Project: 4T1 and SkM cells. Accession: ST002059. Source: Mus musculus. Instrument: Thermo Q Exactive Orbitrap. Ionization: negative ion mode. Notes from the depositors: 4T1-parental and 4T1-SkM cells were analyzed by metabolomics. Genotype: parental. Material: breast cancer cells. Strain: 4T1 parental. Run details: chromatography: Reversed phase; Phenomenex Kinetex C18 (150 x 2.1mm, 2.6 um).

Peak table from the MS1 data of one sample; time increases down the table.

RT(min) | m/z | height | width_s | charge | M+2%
0.56 | 198.892 | 5.1e4 | 5 | - | -
0.56 | 150.066 | 1.7e4 | 10 | - | -
0.56 | 194.900 | 7.4e4 | 5 | - | -
0.56 | 230.991 | 2.2e4 | 1 | - | -
0.57 | 118.898 | 4.2e4 | 2 | - | -
0.57 | 496.863 | 3.6e4 | 5 | - | -
0.57 | 97.975 | 2.1e4 | 4 | - | -
0.57 | 191.019 | 8.7e4 | 5 | - | -
0.57 | 103.002 | 7.2e4 | 5 | - | -
0.57 | 91.029 | 4.5e4 | 4 | - | -
0.58 | 98.965 | 1.1e5 | 4 | - | -
0.58 | 398.886 | 4.7e4 | 5 | - | -
0.58 | 380.940 | 4.4e4 | 4 | - | -
0.58 | 306.076 | 3.9e4 | 2 | - | -
0.58 | 138.889 | 3.1e4 | 4 | - | -
0.58 | 150.030 | 2.5e4 | 2 | - | -
0.58 | 115.002 | 2.5e4 | 3 | - | -
0.58 | 198.898 | 2.3e4 | 4 | - | -
0.58 | 254.902 | 2.0e4 | 3 | - | -
0.58 | 275.017 | 1.7e4 | 3 | - | -
0.58 | 168.990 | 3.9e4 | 3 | - | -
0.58 | 383.281 | 3.7e4 | 2 | - | -
0.58 | 432.857 | 3.6e4 | 4 | - | -
0.58 | 194.870 | 3.1e4 | 4 | - | -
0.58 | 178.884 | 2.9e4 | 5 | - | -
0.59 | 454.976 | 8.3e4 | 5 | - | -
0.59 | 387.010 | 6.0e4 | 4 | - | -
0.59 | 118.898 | 4.9e4 | 2 | - | -
0.59 | 743.334 | 4.2e4 | 3 | - | -
0.59 | 414.846 | 8.4e4 | 4 | - | -
0.59 | 133.032 | 6.4e4 | 4 | - | -
0.59 | 172.028 | 5.9e4 | 3 | - | -
0.59 | 96.996 | 5.2e4 | 3 | - | -
0.59 | 230.015 | 5.0e4 | 5 | - | -
0.59 | 161.011 | 4.6e4 | 4 | - | -
0.59 | 587.859 | 3.0e4 | 3 | - | -
0.59 | 260.026 | 2.8e4 | 4 | - | -
0.60 | 334.879 | 1.1e5 | 5 | - | -
0.60 | 402.011 | 4.8e4 | 4 | - | -
0.60 | 784.812 | 3.7e4 | 2 | - | -
0.60 | 140.975 | 3.6e4 | 4 | - | -
0.60 | 352.890 | 2.6e4 | 4 | - | -
0.61 | 88.003 | 1.0e5 | 4 | - | -
0.61 | 522.942 | 6.0e4 | 4 | - | -
0.61 | 79.965 | 4.5e4 | 2 | - | -
0.61 | 428.856 | 3.1e4 | 5 | - | -
0.61 | 300.049 | 2.8e4 | 4 | - | -
0.61 | 686.835 | 6.2e4 | 3 | - | -
0.61 | 105.018 | 4.5e4 | 4 | - | -
0.61 | 531.919 | 3.6e4 | 3 | - | -
0.61 | 552.953 | 3.6e4 | 4 | - | -
0.61 | 231.015 | 3.3e4 | 4 | - | -
0.61 | 236.902 | 3.0e4 | 4 | - | -
0.62 | 80.962 | 1.0e5 | 4 | - | -
0.62 | 141.029 | 8.3e4 | 4 | - | -
0.62 | 769.920 | 7.9e4 | 2 | - | -
0.62 | 693.344 | 7.4e4 | 4 | - | -
0.62 | 171.005 | 5.0e4 | 4 | - | -
0.62 | 123.019 | 4.9e4 | 4 | - | -
0.62 | 938.286 | 4.9e4 | 2 | - | -
0.62 | 149.011 | 4.0e4 | 4 | - | -
0.62 | 856.333 | 3.7e4 | 3 | - | -
0.62 | 322.044 | 2.7e4 | 6 | - | -
0.62 | 867.896 | 2.7e4 | 3 | - | -
0.62 | 371.015 | 2.3e4 | 2 | - | -
0.62 | 140.011 | 9.9e4 | 3 | - | -
0.62 | 218.035 | 8.8e4 | 1 | - | -
0.62 | 228.064 | 7.6e4 | 2 | - | -
0.62 | 273.038 | 7.5e4 | 4 | - | -
0.62 | 793.798 | 6.7e4 | 4 | - | -
0.62 | 537.745 | 4.3e4 | 4 | - | -
0.63 | 316.909 | 1.0e5 | 2 | - | -
0.63 | 70.945 | 6.8e4 | 1 | - | -
0.63 | 308.099 | 6.8e4 | 2 | - | -
0.63 | 72.942 | 6.3e4 | 1 | - | -
0.63 | 99.924 | 3.4e4 | 5 | - | -
0.64 | 354.828 | 9.8e4 | 2 | - | -
0.65 | 631.563 | 1.0e5 | 1 | - | -
0.65 | 719.499 | 1.1e5 | 1 | - | -
0.65 | 425.711 | 1.1e5 | 1 | - | -
0.65 | 660.547 | 1.1e5 | 2 | - | -
0.65 | 356.777 | 1.0e5 | 1 | - | -
0.65 | 532.650 | 1.0e5 | 2 | - | -
0.65 | 383.758 | 1.0e5 | 1 | - | -
0.65 | 760.491 | 1.0e5 | 1 | - | -
0.65 | 590.610 | 1.0e5 | 2 | - | -
0.65 | 522.632 | 8.9e4 | 1 | - | -
0.66 | 176.927 | 1.1e5 | 2 | - | -
0.66 | 176.909 | 1.0e5 | 2 | - | -
0.66 | 166.860 | 9.2e4 | 1 | - | -
0.66 | 548.642 | 9.1e4 | 1 | - | -
0.66 | 351.761 | 8.2e4 | 1 | - | -
0.67 | 362.792 | 8.3e4 | 2 | - | -
0.67 | 145.061 | 1.1e5 | 2 | - | -
0.67 | 610.733 | 9.9e4 | 1 | - | -
0.67 | 312.865 | 9.6e4 | 2 | - | -
0.67 | 370.824 | 7.9e4 | 1 | - | -
0.67 | 314.862 | 6.7e4 | 2 | - | -
0.68 | 574.825 | 1.1e5 | 2 | - | -
0.68 | 562.801 | 9.5e4 | 2 | - | -
